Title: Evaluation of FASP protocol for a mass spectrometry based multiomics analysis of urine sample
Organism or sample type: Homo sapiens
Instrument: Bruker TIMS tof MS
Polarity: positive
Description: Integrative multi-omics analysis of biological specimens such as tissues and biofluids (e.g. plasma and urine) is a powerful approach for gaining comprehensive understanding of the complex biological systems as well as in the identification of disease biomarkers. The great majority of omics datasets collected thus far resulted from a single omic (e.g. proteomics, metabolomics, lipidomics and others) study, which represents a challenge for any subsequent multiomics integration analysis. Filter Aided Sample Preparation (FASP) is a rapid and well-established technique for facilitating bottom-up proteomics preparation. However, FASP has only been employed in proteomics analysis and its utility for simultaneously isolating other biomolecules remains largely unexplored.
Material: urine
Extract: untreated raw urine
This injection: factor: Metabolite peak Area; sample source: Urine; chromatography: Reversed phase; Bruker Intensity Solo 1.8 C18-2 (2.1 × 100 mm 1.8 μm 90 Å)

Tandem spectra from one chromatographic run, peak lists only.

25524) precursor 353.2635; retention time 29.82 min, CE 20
45.0325 100
82.0611 5
93.8587 5
94.0050 5
97.9310 5
148.9865 21
168.9188 5
234.7422 5
236.0467 5
292.8843 16
311.9235 5
319.1878 23
323.7958 5
340.9177 5

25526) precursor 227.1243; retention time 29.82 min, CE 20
83.1152 100
100.9559 100
181.7873 100
219.2621 100

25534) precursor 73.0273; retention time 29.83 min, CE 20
43.4184 20
46.0078 20
55.4267 20
55.9323 100
56.9333 47
71.4508 20

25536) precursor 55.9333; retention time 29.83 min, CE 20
40.1357 22
49.6440 22
52.3010 22
55.9331 100

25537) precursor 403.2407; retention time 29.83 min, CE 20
96.0796 21
96.9412 21
101.8978 21
182.0905 21
185.7910 21
214.9057 100
230.9910 21
297.8377 21
302.2645 21
373.4414 21
398.1100 21
403.2418 74

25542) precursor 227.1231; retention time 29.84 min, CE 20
45.0336 64
51.0209 100
61.0417 69
70.0495 16
103.0768 16
104.1006 16
110.9316 16
124.1355 16
130.0317 16
137.0897 16
149.1549 16
157.9416 16
198.0547 16

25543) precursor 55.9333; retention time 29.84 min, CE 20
41.5115 20
45.2159 20
45.5060 20
45.9715 20
50.3085 20
55.9332 100

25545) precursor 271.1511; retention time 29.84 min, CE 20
45.0323 100
66.9820 16
132.9007 96
137.0676 16
155.9254 16
168.8412 16
215.9400 64
223.0016 16
234.9686 16
261.9783 16

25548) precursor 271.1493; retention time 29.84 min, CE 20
92.1127 18
97.9248 18
132.9039 73
149.9246 29
153.9221 18
159.9767 18
201.9180 100
258.0324 18

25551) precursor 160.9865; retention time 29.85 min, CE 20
59.0000 90
60.0318 90
67.0540 90
68.9319 90
82.8690 90
126.1469 100

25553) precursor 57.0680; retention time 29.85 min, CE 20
54.3091 100

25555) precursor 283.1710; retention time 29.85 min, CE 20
43.0534 38
45.0326 100
49.0699 8
55.0531 92
59.0481 30
60.8615 8
66.2815 8
66.7494 8
71.0834 32
72.5605 8
83.0852 79
89.6257 8
98.5948 8
123.2091 8
129.8597 8
138.9845 44
172.9752 8
199.5928 8
199.8282 8
240.4011 8
253.0301 26
277.9882 8

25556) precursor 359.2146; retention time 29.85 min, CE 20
143.9851 18
145.0376 59
165.9252 18
193.9973 39
195.1106 18
223.1286 47
239.2333 55
252.7752 18
253.8460 61
280.9049 100
299.8503 59
310.7781 18
316.8308 59
350.2880 18
359.2128 71

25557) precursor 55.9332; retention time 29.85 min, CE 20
41.7772 7
43.2219 7
47.2646 7
47.4279 7
49.9080 7
55.9323 100

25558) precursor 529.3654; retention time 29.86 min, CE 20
45.0331 80
80.8723 16
103.8570 16
113.8609 16
132.0287 16
147.9022 16
164.9187 89
202.2529 16
209.1255 100
291.1273 16
310.9354 80
311.1884 16
331.1765 16
331.2229 82
343.9483 16
388.7637 16
394.8333 16
441.0830 16
444.9833 16
510.2249 16
529.3690 45

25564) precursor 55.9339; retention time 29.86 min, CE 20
43.9920 14
55.9324 100

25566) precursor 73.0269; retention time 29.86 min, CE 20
43.0959 17
52.3283 17
55.9331 100
66.1089 17
71.4482 17

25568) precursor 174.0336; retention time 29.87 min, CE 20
49.0434 100
101.0539 100
135.1167 100
150.0892 100
161.8688 100

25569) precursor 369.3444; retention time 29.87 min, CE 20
40.0084 12
48.9147 12
57.0652 12
74.9877 12
105.0718 100
107.0474 38
117.0901 12
147.1156 62
161.1341 71
177.8084 12
216.2378 12
227.1228 32
229.8749 40
247.2386 54
262.8339 25
310.1938 12
310.7172 12
369.3430 44

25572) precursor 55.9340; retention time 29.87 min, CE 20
42.4279 38
55.9336 100

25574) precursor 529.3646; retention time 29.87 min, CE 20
43.0547 100
57.0676 81
79.9899 11
167.1077 12
188.9557 11
191.0181 11
200.0994 11
272.8953 31
291.2399 11
302.7183 11
315.1734 34
445.4974 11
446.7722 11
463.1111 11
485.3363 21
494.7025 11

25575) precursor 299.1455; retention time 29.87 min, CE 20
61.0385 35
82.0811 14
133.0835 57
134.8793 14
134.9378 14
135.0966 14
174.9819 100
178.9585 60
203.0157 65
215.0357 34
219.7791 14
257.0512 14
274.0427 14

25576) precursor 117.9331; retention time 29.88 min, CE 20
42.3879 9
43.9834 53
55.9328 100
56.8114 9
56.9420 27
64.8181 9
68.4616 11
83.4451 9
86.3647 9
86.6863 9
91.1499 9
112.6098 9
115.8045 9

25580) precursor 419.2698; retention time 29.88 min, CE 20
65.0841 13
73.0836 13
140.1244 13
260.0232 13
266.9109 23
270.0324 13
277.9619 46
284.1753 13
284.2573 26
297.7726 13
360.1193 13
361.1550 13
380.8647 13
419.2711 100

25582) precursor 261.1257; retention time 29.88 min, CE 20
72.9357 71
130.9366 16
131.9785 95
144.0681 16
144.8256 16
160.0587 100
190.9600 82
197.8425 16
233.8857 16
261.1267 58

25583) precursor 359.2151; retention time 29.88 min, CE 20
75.9708 26
87.0526 26
96.8546 26
130.1321 26
173.1448 26
175.1484 26
213.0623 26
214.2409 26
221.1770 26
225.0129 26
245.9548 100
255.9235 26
264.8506 26
269.2065 26
279.2239 26
288.0941 26
326.1474 26

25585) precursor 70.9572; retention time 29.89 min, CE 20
40.6983 17
55.4806 17
55.9320 100
56.4046 17
68.7116 17

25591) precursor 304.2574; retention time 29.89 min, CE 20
60.9400 18
74.0039 68
106.9210 20
108.8884 18
140.9629 100
162.1889 18
199.7794 18
203.9013 18
206.8565 18
218.9713 18
227.9955 88
271.7760 18
301.7564 18

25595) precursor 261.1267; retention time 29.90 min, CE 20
43.0165 28
56.0568 23
76.0996 4
80.9461 17
96.9536 4
100.9304 24
102.9488 12
110.0329 4
134.9724 4
141.9558 25
147.9232 24
159.9449 5
168.8024 4
172.0092 4
179.0157 21
192.0857 21
201.9132 4
261.1272 100

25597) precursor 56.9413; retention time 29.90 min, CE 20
45.7098 100
52.7544 100

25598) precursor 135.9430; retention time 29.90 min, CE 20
40.2812 17
42.6349 17
52.8755 17
55.9324 100
72.2689 17
86.5079 17
103.9595 17
112.8084 19

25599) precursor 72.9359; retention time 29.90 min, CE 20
42.9567 20
47.4344 20
55.9325 100
68.2226 20

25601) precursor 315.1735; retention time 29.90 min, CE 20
48.9972 90
132.9151 90
170.8506 100
198.1255 90
205.1376 90
250.0215 90
280.2465 90
280.8809 90
300.9052 90
302.7018 90
313.0265 90

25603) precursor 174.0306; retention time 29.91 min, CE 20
44.9913 100
53.5772 17
59.6246 17
90.9459 17
106.7992 17
113.3483 17
129.2300 17
161.8208 17

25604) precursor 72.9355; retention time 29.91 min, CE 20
47.4171 100
54.5248 100
55.1930 100
60.3623 100
63.7721 100
64.0410 100
67.8078 100

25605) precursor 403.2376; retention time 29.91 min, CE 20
40.0233 13
50.0591 13
72.0980 13
74.9768 13
100.9559 13
129.1121 13
142.0064 100
147.9175 13
162.0568 13
171.0993 13
173.9233 13
206.0621 41
244.0901 13
249.0929 13
264.3036 13
269.8904 13
276.8311 13
316.9090 76
371.1124 13
403.2366 100

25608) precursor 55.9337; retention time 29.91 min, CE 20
44.0316 10
46.2576 10
48.7401 10
52.1783 10
55.9327 100

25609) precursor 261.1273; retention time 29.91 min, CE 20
51.9404 91
85.9445 20
143.1809 20
154.9808 20
159.9650 100
195.8358 20
221.1466 20
261.1282 60

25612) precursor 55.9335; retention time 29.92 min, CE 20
42.3726 12
49.5998 12
53.6440 12
55.9331 100

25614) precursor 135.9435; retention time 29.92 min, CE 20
51.5558 33
52.9898 33
55.9324 100
68.2641 33
87.5342 33
91.1213 33
93.7978 33
105.7363 33
122.7942 33

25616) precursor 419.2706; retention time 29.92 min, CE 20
49.9435 9
72.9546 8
86.8943 8
105.9174 8
158.0419 54
169.9827 8
260.9160 8
278.9272 8
289.7344 8
301.3088 8
304.8056 8
317.2150 16
337.9525 8
380.2514 8
381.9451 8
419.2688 100

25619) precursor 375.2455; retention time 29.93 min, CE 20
89.9325 5
103.9083 5
114.9098 5
121.9041 5
162.0008 5
178.8537 5
192.1015 5
206.0751 5
267.9702 5
267.9856 5
277.1083 31
282.1388 5
288.1208 5
295.0450 5
346.8869 5
375.2432 100

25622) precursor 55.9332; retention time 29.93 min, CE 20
41.0087 9
43.3253 9
55.9339 100

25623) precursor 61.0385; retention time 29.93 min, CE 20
43.0629 100
45.7013 100
47.3911 100
56.8149 100

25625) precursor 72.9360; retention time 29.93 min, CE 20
40.6792 100
44.3618 100
50.0835 100
54.3091 100

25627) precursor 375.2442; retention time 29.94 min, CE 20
48.0164 4
62.9190 4
134.1138 4
140.9628 4
163.0726 8
231.8614 4
242.1149 4
244.0410 4
249.1050 13
254.0083 9
261.2179 17
277.1869 4
279.1234 14
316.8646 4
375.2446 100

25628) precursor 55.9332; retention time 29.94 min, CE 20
40.2713 13
43.6840 13
47.1253 13
51.2234 13
55.9332 100

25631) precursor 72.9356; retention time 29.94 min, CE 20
42.8898 12
55.9339 100
67.8078 12
69.8103 12

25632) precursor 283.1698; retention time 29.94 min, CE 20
43.0534 17
45.0326 100
45.6268 6
46.4074 5
55.3206 13
57.0686 16
71.1030 19
89.0570 17
149.1362 6
179.0153 16
222.7879 8
247.1395 4

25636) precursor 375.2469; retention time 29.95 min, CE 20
41.0381 46
112.0069 5
160.9523 5
176.9000 5
189.9765 16
222.0802 5
232.2253 5
274.1806 5
318.1024 5
320.0958 5
342.9783 5
372.1790 5
372.3488 5
375.2458 100

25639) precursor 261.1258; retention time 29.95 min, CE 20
43.0526 78
75.0312 11
77.0045 11
98.9447 11
107.0950 11
135.1131 11
146.8299 11
177.9929 11
218.9409 49
251.8016 11
261.1258 100
